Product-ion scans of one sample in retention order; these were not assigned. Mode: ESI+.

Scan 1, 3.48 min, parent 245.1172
# M/Z  I(rel)
203.103  100
204.104  84
135.052  35
179.046  33
182.071  33
166.063  31
174.073  30
190.093  30
142.050  30
169.152  29

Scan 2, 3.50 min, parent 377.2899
# M/Z  I(rel)
375.210  100
245.107  50
141.067  48
149.056  38
158.039  36
173.106  36
186.096  34
211.889  34
261.148  34
269.047  34

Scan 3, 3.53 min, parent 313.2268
# M/Z  I(rel)
281.933  100
195.111  95
127.117  90
263.097  90
276.929  90
311.131  90
230.976  89
245.077  89
171.070  87
206.990  87

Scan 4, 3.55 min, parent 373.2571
# M/Z  I(rel)
371.264  100
285.147  97
286.958  94
229.177  91
349.884  86
262.088  85
349.824  83
179.966  79
183.109  79
262.978  77

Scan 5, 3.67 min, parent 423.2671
# M/Z  I(rel)
421.258  100
229.068  68
294.003  63
311.163  63
121.101  62
288.156  60
391.213  60
348.029  59
375.207  59
403.224  59

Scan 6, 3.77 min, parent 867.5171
# M/Z  I(rel)
453.167  100
454.171  35
455.174  14
437.185  11
452.138  8
672.094  7
155.099  7
504.191  7
442.880  7
592.816  6

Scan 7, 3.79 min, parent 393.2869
# M/Z  I(rel)
249.145  100
250.152  72
375.212  48
391.204  46
306.179  41
207.101  38
235.131  38
223.135  32
193.083  30
236.134  30

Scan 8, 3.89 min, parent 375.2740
# M/Z  I(rel)
373.202  100
250.115  78
335.072  77
249.026  74
261.029  74
149.132  73
277.219  73
356.193  71
231.067  70
295.140  70

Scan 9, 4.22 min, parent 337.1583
# M/Z  I(rel)
335.214  100
215.142  56
149.098  46
268.907  39
156.101  36
184.025  35
161.094  35
157.101  34
193.981  34
131.002  32

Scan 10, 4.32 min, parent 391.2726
# M/Z  I(rel)
261.145  100
345.166  77
279.154  60
262.151  45
373.201  41
235.128  39
179.104  28
277.137  28
304.163  27
346.170  24

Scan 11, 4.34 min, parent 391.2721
# M/Z  I(rel)
345.167  100
261.143  94
277.139  93
249.145  39
304.160  37
373.194  34
194.124  33
235.127  30
262.143  29
389.195  28

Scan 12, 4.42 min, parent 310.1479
# M/Z  I(rel)
235.119  100
308.187  87
300.287  72
284.105  62
255.931  60
282.096  60
236.877  56
248.102  56
248.973  56
247.250  54

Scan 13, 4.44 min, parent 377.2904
# M/Z  I(rel)
235.129  100
290.184  67
375.211  62
236.132  23
331.191  18
357.201  18
291.194  12
243.130  12
329.171  11
359.217  11

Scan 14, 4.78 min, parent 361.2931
# M/Z  I(rel)
359.218  100
315.047  48
276.976  46
218.923  43
312.888  42
206.887  41
247.178  41
176.937  40
271.183  40
358.916  40

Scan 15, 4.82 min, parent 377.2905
# M/Z  I(rel)
235.125  100
194.128  70
375.210  68
193.082  67
331.181  65
332.186  65
375.327  60
290.181  56
291.190  54
359.222  54

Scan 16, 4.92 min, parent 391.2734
# M/Z  I(rel)
235.128  100
345.165  61
289.171  34
347.185  26
149.021  25
179.100  22
329.186  22
348.188  19
391.278  17
389.237  15

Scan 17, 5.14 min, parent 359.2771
# M/Z  I(rel)
357.213  100
275.158  79
243.170  45
143.071  41
328.277  40
357.265  38
271.156  37
274.173  37
279.118  37
179.183  35

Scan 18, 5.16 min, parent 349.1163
# M/Z  I(rel)
275.158  100
318.115  37
231.171  33
268.906  33
149.043  32
208.153  30
285.277  29
241.187  28
275.896  27
204.941  27

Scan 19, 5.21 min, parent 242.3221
# M/Z  I(rel)
162.973  100
159.114  68
162.047  50
201.119  50
151.145  49
198.136  47
108.022  47
160.914  47
89.893  45
184.033  45

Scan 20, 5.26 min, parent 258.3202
# M/Z  I(rel)
236.945  100
256.293  92
161.958  81
235.097  81
249.825  72
136.932  70
215.117  69
206.091  66
219.096  66
196.090  64

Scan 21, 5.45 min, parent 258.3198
# M/Z  I(rel)
179.962  100
237.947  78
197.970  72
256.303  66
256.258  65
183.143  58
215.169  53
238.983  52
171.010  51
217.089  51

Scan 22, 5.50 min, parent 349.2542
# M/Z  I(rel)
279.154  100
223.129  54
249.143  42
288.159  42
333.213  38
259.093  36
304.312  36
245.953  34
241.986  33
194.132  32

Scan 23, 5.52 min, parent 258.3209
# M/Z  I(rel)
256.264  100
234.945  87
224.070  69
248.117  61
226.118  58
197.972  57
168.032  56
199.924  55
173.130  53
219.105  53

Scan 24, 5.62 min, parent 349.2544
# M/Z  I(rel)
220.933  100
279.159  97
307.148  94
312.230  78
291.085  77
313.039  72
329.161  67
195.147  66
308.947  65
308.912  64

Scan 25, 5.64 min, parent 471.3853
# M/Z  I(rel)
453.296  100
395.847  67
305.922  59
223.157  57
390.024  57
258.881  54
287.155  54
337.844  54
356.965  54
389.238  54

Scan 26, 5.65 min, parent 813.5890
# M/Z  I(rel)
365.135  100
366.137  49
363.251  10
361.238  9
471.301  9
367.133  9
303.153  7
283.824  7
365.681  7
200.000  6

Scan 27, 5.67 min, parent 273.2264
# M/Z  I(rel)
191.142  100
253.144  34
181.114  25
215.174  23
244.133  21
185.101  19
226.098  18
144.987  18
175.837  18
121.098  17

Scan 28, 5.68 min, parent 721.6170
# M/Z  I(rel)
471.305  100
472.305  39
365.134  36
381.254  19
440.280  12
355.264  12
473.312  11
287.174  10
95.074  10
299.171  10

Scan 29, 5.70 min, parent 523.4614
# M/Z  I(rel)
273.181  100
291.191  21
274.185  16
275.185  5

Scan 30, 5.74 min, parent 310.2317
# M/Z  I(rel)
273.181  100
291.193  42
268.949  26
214.913  24
200.119  23
274.873  21
261.089  21
262.242  21
251.196  20
219.094  20

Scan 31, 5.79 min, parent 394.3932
# M/Z  I(rel)
179.064  100
392.207  95
146.068  84
140.966  77
263.166  77
305.132  76
248.109  73
207.099  72
311.183  72
142.131  70

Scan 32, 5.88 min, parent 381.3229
# M/Z  I(rel)
193.117  100
379.245  75
293.174  73
235.131  70
191.107  52
330.669  51
227.921  47
218.111  45
274.223  44
337.197  44

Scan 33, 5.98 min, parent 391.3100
# M/Z  I(rel)
149.022  100
195.113  78
334.884  67
292.966  65
306.116  64
313.201  64
331.973  63
231.066  61
389.226  61
207.136  58

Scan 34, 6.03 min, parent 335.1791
# M/Z  I(rel)
333.202  100
193.123  58
258.270  54
183.122  49
165.020  48
271.055  47
234.110  46
272.154  45
107.087  44
312.156  44

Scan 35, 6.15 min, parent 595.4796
# M/Z  I(rel)
381.335  100
243.118  91
431.927  89
193.087  88
236.124  84
511.148  79
279.199  77
290.189  77
303.134  77
509.287  77

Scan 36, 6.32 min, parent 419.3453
# M/Z  I(rel)
416.367  100
315.837  98
233.106  93
297.287  93
363.845  93
351.207  83
415.183  80
309.244  78
358.229  78
159.081  75

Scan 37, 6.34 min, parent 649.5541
# M/Z  I(rel)
226.948  100
379.072  64
359.221  63
365.220  62
546.799  61
235.110  57
540.355  57
596.262  57
425.970  56
536.780  56

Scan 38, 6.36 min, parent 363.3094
# M/Z  I(rel)
361.229  100
234.145  36
300.883  22
343.922  18
249.144  17
346.288  17
132.099  16
135.113  16
277.214  16
202.100  15

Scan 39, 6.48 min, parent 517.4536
# M/Z  I(rel)
205.127  100
172.121  89
139.975  88
468.507  86
235.028  84
414.956  81
243.938  77
455.316  73
515.228  73
259.170  72

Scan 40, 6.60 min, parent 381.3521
# M/Z  I(rel)
213.099  100
255.146  90
297.196  79
339.239  54
256.151  40
270.317  31
379.210  30
136.113  26
132.081  24
209.115  23

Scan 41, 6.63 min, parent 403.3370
# M/Z  I(rel)
401.235  100
382.997  92
323.261  84
369.773  71
354.855  69
305.876  65
149.019  63
362.915  61
237.012  59
291.072  59

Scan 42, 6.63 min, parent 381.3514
# M/Z  I(rel)
255.149  100
213.099  83
339.244  31
256.143  26
270.316  23
297.190  22
94.062  20
365.289  19
279.146  16
298.040  15

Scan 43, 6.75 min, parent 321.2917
# M/Z  I(rel)
319.224  100
193.119  68
160.135  35
150.097  32
319.268  31
255.950  31
278.162  29
221.146  28
283.136  28
195.102  28

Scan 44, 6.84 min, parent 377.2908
# M/Z  I(rel)
279.156  100
223.128  77
249.145  31
226.943  28
338.928  26
261.146  25
280.154  24
234.891  23
267.186  23
272.184  23

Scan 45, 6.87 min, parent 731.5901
# M/Z  I(rel)
377.230  100
378.232  29
379.242  16

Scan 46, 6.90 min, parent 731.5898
# M/Z  I(rel)
377.227  100
379.241  35
378.233  18
380.245  15
249.143  5
279.153  5

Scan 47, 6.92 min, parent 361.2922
# M/Z  I(rel)
359.217  100
305.910  7
185.063  7
339.114  7
342.214  7
138.102  7
322.672  7
326.929  7
282.902  7
255.119  6

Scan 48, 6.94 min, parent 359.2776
# M/Z  I(rel)
155.103  100
208.936  63
254.297  58
316.195  58
148.114  57
220.947  57
357.258  57
282.902  55
278.175  54
260.061  52

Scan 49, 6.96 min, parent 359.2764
# M/Z  I(rel)
357.203  100
281.218  34
158.961  33
162.973  29
218.034  26
107.095  26
106.072  25
186.058  25
275.081  23
317.996  23

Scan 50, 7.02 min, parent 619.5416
# M/Z  I(rel)
321.237  100
322.239  41
323.251  14
546.549  12
319.220  12
179.115  10
323.195  10
544.286  9
232.132  9
319.164  9

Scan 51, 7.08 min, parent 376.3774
# M/Z  I(rel)
279.153  100
223.129  41
266.035  37
374.122  36
374.213  29
178.957  28
108.017  26
249.139  24
352.190  24
369.680  24

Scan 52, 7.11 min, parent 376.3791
# M/Z  I(rel)
279.155  100
374.118  59
223.128  34
175.055  26
149.097  26
374.202  26
374.244  25
187.974  24
208.097  24
354.922  24

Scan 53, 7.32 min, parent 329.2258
# M/Z  I(rel)
217.045  100
286.299  81
212.873  77
292.779  73
201.133  66
295.205  66
264.924  65
183.035  63
219.102  63
237.150  63

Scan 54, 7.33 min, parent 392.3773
# M/Z  I(rel)
250.178  100
276.195  100
290.203  98
221.175  89
390.189  48
123.062  47
221.848  47
123.161  47
191.143  45
180.054  44

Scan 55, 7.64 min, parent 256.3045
# M/Z  I(rel)
102.088  100
254.190  76
171.083  71
136.926  63
138.053  61
168.919  60
195.137  58
188.092  57
218.900  56
189.158  55

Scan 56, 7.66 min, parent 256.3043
# M/Z  I(rel)
76.078  100
205.011  75
161.137  74
162.900  69
187.149  69
235.129  68
237.190  66
216.032  62
234.051  58
244.249  55

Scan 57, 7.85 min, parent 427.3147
# M/Z  I(rel)
315.121  100
220.942  76
288.919  53
249.198  53
226.948  49
235.966  46
306.873  46
91.052  44
259.279  43
386.022  43

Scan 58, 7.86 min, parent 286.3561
# M/Z  I(rel)
284.290  100
218.929  63
100.072  58
173.012  53
147.116  51
207.171  51
233.219  51
247.824  51
85.894  50
153.085  50

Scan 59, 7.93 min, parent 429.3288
# M/Z  I(rel)
427.245  100
226.945  21
158.967  16
163.149  16
252.276  14
317.142  14
373.206  14
275.894  13
226.131  13
327.276  13

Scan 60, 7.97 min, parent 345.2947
# M/Z  I(rel)
343.216  100
210.903  93
328.025  85
184.887  65
273.015  65
170.950  63
238.934  61
291.123  60
249.037  57
280.091  57

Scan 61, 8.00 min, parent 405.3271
# M/Z  I(rel)
149.020  100
150.025  38
304.281  35
403.239  30
219.132  28
241.216  26
363.294  26
403.298  25
292.017  25
251.165  24

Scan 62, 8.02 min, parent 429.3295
# M/Z  I(rel)
427.238  100
226.951  83
427.306  56
379.175  40
149.132  38
395.892  37
109.107  36
385.174  35
227.961  35
367.405  35

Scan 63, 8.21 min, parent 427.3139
# M/Z  I(rel)
425.287  100
302.141  12
263.121  12
352.166  12
102.987  11
226.948  11
250.186  11
301.135  10
173.058  10
363.195  10

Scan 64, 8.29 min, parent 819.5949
# M/Z  I(rel)
429.257  100
430.264  22
317.140  13
427.239  12
301.138  8
200.939  7
132.173  7
431.264  6
375.177  6
158.961  6

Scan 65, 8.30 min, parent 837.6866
# M/Z  I(rel)
429.259  100
430.260  34
317.134  19
301.135  13
228.038  12
413.194  12
445.239  12
427.862  10
635.880  9
337.095  8

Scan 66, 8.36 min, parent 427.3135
# M/Z  I(rel)
226.949  100
425.277  43
288.917  39
401.148  32
386.711  31
361.175  30
385.042  30
221.878  29
330.670  28
385.831  28

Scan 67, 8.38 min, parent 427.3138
# M/Z  I(rel)
425.283  100
301.136  59
263.125  38
109.059  37
197.121  37
226.951  36
282.144  35
243.038  35
348.408  35
381.236  35

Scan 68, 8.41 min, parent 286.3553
# M/Z  I(rel)
220.936  100
284.295  86
223.271  58
262.142  53
261.042  52
205.128  46
119.085  45
219.890  42
114.095  41
238.209  40

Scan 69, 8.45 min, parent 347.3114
# M/Z  I(rel)
345.236  100
345.208  93
257.974  89
327.219  89
307.980  84
271.128  81
274.112  81
214.917  79
267.125  77
191.936  75

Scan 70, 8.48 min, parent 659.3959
# M/Z  I(rel)
657.403  100
635.085  95
433.369  91
175.952  86
656.341  83
564.281  80
119.092  78
549.925  78
349.296  77
520.797  77

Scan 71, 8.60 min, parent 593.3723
# M/Z  I(rel)
533.250  100
263.117  41
535.252  37
461.233  36
447.214  35
460.228  33
534.259  29
311.281  28
464.213  28
591.852  28

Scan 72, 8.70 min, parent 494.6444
# M/Z  I(rel)
226.953  100
288.917  87
242.278  55
207.092  47
427.238  45
123.119  42
362.921  41
491.935  38
181.127  36
414.471  35

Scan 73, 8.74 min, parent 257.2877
# M/Z  I(rel)
117.085  100
187.165  100
159.135  81
173.150  73
255.123  70
152.945  63
111.080  61
177.160  61
132.040  58
153.117  57

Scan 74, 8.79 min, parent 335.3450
# M/Z  I(rel)
166.066  100
285.733  89
274.135  84
216.141  83
270.251  80
169.160  76
331.232  74
291.185  71
296.199  71
295.202  69

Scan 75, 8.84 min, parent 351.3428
# M/Z  I(rel)
303.265  100
304.272  27
349.270  27
100.076  24
349.196  19
331.220  15
349.172  14
302.257  12
265.141  11
311.233  11

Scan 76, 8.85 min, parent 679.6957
# M/Z  I(rel)
351.285  100
352.291  30
348.283  11
303.266  11
302.264  10
206.776  9
677.458  8
351.042  7
353.296  7
340.293  7

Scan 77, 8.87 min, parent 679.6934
# M/Z  I(rel)
351.286  100
352.282  23
302.271  11
327.683  10
315.156  10
226.950  9
161.132  9
351.341  9
359.229  9
377.216  9

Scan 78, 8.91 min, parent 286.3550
# M/Z  I(rel)
284.292  100
220.933  9
45.924  4

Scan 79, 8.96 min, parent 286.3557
# M/Z  I(rel)
284.288  100
220.927  61
168.141  36
141.979  34
271.052  28
256.170  27
128.939  25
284.332  25
216.923  24
112.032  24

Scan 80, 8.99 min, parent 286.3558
# M/Z  I(rel)
284.292  100
235.136  29
284.147  29
240.223  27
263.178  25
175.163  23
244.032  22
220.926  21
221.102  20
130.954  19

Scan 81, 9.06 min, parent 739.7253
# M/Z  I(rel)
381.297  100
382.300  20
226.952  18
381.437  12
487.338  10
383.836  10
376.351  9
245.146  9
303.168  9
735.478  9

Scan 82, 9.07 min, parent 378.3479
# M/Z  I(rel)
313.191  100
351.673  86
271.200  84
300.361  82
331.293  77
240.897  72
336.150  70
232.172  68
376.826  68
189.079  67

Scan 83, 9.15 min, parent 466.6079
# M/Z  I(rel)
242.282  100
351.282  56
426.301  53
297.094  52
462.425  51
464.237  49
381.376  45
422.840  44
341.216  43
396.217  42

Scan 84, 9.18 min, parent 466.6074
# M/Z  I(rel)
447.322  100
124.893  77
277.262  77
422.304  69
353.247  66
373.831  63
259.145  62
402.170  55
268.011  54

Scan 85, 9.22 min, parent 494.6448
# M/Z  I(rel)
288.919  100
381.291  73
220.936  67
460.406  53
158.963  51
243.287  43
304.275  43
427.316  43
290.275  42
346.219  42

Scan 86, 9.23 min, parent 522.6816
# M/Z  I(rel)
346.930  100
157.100  74
174.032  74
226.945  74
214.153  71
112.070  69
137.073  69
271.325  68
334.295  62
383.836  62

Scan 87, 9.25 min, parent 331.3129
# M/Z  I(rel)
321.313  100
232.160  93
298.196  91
329.165  91
269.176  89
266.973  83
127.140  80
133.821  80
317.199  78
239.126  76

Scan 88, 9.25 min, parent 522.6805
# M/Z  I(rel)
520.330  100
270.310  91
475.579  90
444.263  88
392.100  83
489.793  83
272.917  81
504.329  79
309.109  78
453.294  78

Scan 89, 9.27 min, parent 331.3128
# M/Z  I(rel)
329.236  100
272.874  88
158.957  61
235.131  60
157.163  54
314.002  54
310.184  53
329.105  53
107.966  49
329.178  48

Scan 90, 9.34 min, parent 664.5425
# M/Z  I(rel)
349.196  100
661.957  100
661.459  95
226.946  94
498.900  84
210.950  79
430.912  77
662.244  71
598.884  70
662.762  69

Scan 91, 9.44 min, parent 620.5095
# M/Z  I(rel)
617.404  100
617.463  90
618.427  83
402.277  80
279.120  75
360.219  75
166.083  74
305.167  72
354.298  71
158.137  67

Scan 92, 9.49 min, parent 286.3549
# M/Z  I(rel)
220.932  100
284.296  97
284.170  58
268.301  56
230.967  45
230.883  41
269.185  41
153.157  40
118.966  39
237.148  39

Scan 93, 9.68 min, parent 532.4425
# M/Z  I(rel)
529.380  100
210.120  70
185.055  51
407.800  49
530.382  47
226.950  45
303.026  42
509.082  42
510.663  42
489.797  41

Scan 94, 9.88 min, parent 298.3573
# M/Z  I(rel)
237.109  100
279.201  95
183.231  93
184.887  91
198.003  84
233.899  84
259.152  78
136.134  75
258.269  71
287.263  71

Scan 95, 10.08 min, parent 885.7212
# M/Z  I(rel)
495.299  100
494.564  68
496.306  32
495.567  30
413.269  27
226.950  11
496.578  11
414.264  9
90.950  8
721.524  7

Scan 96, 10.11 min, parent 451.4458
# M/Z  I(rel)
413.261  100
409.235  19
449.383  17
268.860  16
314.855  16
200.196  15
449.318  15
344.767  14
385.188  14
258.275  13

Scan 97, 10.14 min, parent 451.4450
# M/Z  I(rel)
413.265  100
414.262  35
175.956  30
283.009  29
288.922  29
401.764  29
147.078  28
314.858  28
314.943  28
133.100  27

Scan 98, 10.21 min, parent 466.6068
# M/Z  I(rel)
242.284  100
433.232  95
424.332  94
255.756  88
350.822  80
226.957  78
144.068  74
447.359  74
184.881  72
200.101  71

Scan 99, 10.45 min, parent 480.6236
# M/Z  I(rel)
478.338  100
450.493  93
175.146  91
441.289  91
420.706  89
247.190  83
352.300  81
284.807  72
344.236  72
226.958  70

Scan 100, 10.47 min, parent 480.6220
# M/Z  I(rel)
412.094  100
413.276  96
383.253  85
438.245  85
125.131  83
317.009  83
409.771  83
404.202  81
477.313  81
365.297  79

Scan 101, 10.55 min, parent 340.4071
# M/Z  I(rel)
338.339  100
298.307  71
95.083  42
304.294  41
321.315  38
338.191  38
190.902  37
281.070  36
203.968  35
317.172  33

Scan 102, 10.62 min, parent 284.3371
# M/Z  I(rel)
243.889  100
187.115  92
222.913  87
113.950  82
265.179  78
279.731  78
133.095  77
212.991  77
241.132  77
266.272  73

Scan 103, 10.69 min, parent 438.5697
# M/Z  I(rel)
419.303  100
238.904  94
242.287  82
243.292  78
436.287  74
435.958  71
221.137  67
216.919  65
394.891  65
415.096  65

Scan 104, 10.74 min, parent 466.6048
# M/Z  I(rel)
259.923  100
268.299  93
464.342  91
242.288  88
419.212  86
155.102  84
464.269  84
184.892  83
265.966  79
306.834  78

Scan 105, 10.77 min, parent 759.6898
# M/Z  I(rel)
648.457  100
226.951  91
158.960  84
556.862  82
647.448  64
284.813  54
649.451  50
756.508  47
535.306  46
522.610  43

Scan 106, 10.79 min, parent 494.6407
# M/Z  I(rel)
226.949  100
492.545  21
362.928  13
242.283  11
158.962  10
271.319  10
294.943  9
288.919  8
270.309  8
492.334  8

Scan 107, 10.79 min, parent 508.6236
# M/Z  I(rel)
256.258  100
306.892  48
226.944  43
442.857  37
471.800  31
270.976  31
505.804  30
487.817  28
503.961  28
242.919  27

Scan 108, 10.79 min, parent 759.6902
# M/Z  I(rel)
647.444  100
226.949  80
320.862  62
535.314  52
522.599  45
648.447  42
158.964  41
757.488  38
352.815  35
336.923  33

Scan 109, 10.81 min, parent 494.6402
# M/Z  I(rel)
226.949  100
242.279  65
492.547  31
270.316  22
362.916  19
294.959  16
351.160  16
293.921  16
294.934  16
380.920  16

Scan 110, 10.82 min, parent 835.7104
# M/Z  I(rel)
226.950  100
566.880  20
634.865  18
770.856  18
430.903  16
702.864  15
158.963  14
362.932  14
703.851  14
498.893  13

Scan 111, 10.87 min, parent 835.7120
# M/Z  I(rel)
226.950  100
566.892  26
158.961  25
832.585  16
430.913  15
267.080  15
702.870  13
634.883  13
831.572  13
696.891  11

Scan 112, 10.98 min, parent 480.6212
# M/Z  I(rel)
478.317  100
477.311  63
175.957  61
278.098  58
423.248  55
320.997  54
442.305  53
437.488  52
258.275  51
250.114  49

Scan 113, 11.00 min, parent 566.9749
# M/Z  I(rel)
226.949  100
362.925  88
430.915  58
158.962  43
294.939  27
498.893  21
565.459  19
363.924  15
530.529  15
124.163  11

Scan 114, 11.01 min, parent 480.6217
# M/Z  I(rel)
477.355  100
158.968  92
257.305  92
288.876  92
478.487  92
242.289  85
442.294  85
472.139  85
228.264  83
436.324  83

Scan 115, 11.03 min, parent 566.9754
# M/Z  I(rel)
362.924  100
226.946  87
430.910  63
158.963  39
294.934  35
564.360  20
498.896  20
530.540  15
431.911  15
564.603  13

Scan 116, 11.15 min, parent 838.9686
# M/Z  I(rel)
226.951  100
566.887  77
702.862  46
634.873  44
430.908  39
362.924  37
158.963  33
498.894  29
567.893  18
835.589  15

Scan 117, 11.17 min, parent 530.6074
# M/Z  I(rel)
226.949  100
158.965  25
528.545  16
298.005  12
157.124  10
527.321  10
527.829  10
293.123  9
440.892  9
243.925  9

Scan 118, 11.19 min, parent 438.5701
# M/Z  I(rel)
371.158  100
320.863  91
211.087  85
231.214  82
214.255  72
243.943  72
332.154  72
159.968  71
226.951  71
435.966  69

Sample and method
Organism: Cyanobacteria
Mass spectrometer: maXis
Preparation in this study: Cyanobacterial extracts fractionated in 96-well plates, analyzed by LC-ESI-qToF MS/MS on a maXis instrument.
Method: LC-ESI-qToF MS/MS, maXis
Dataset: Cyanobacteria
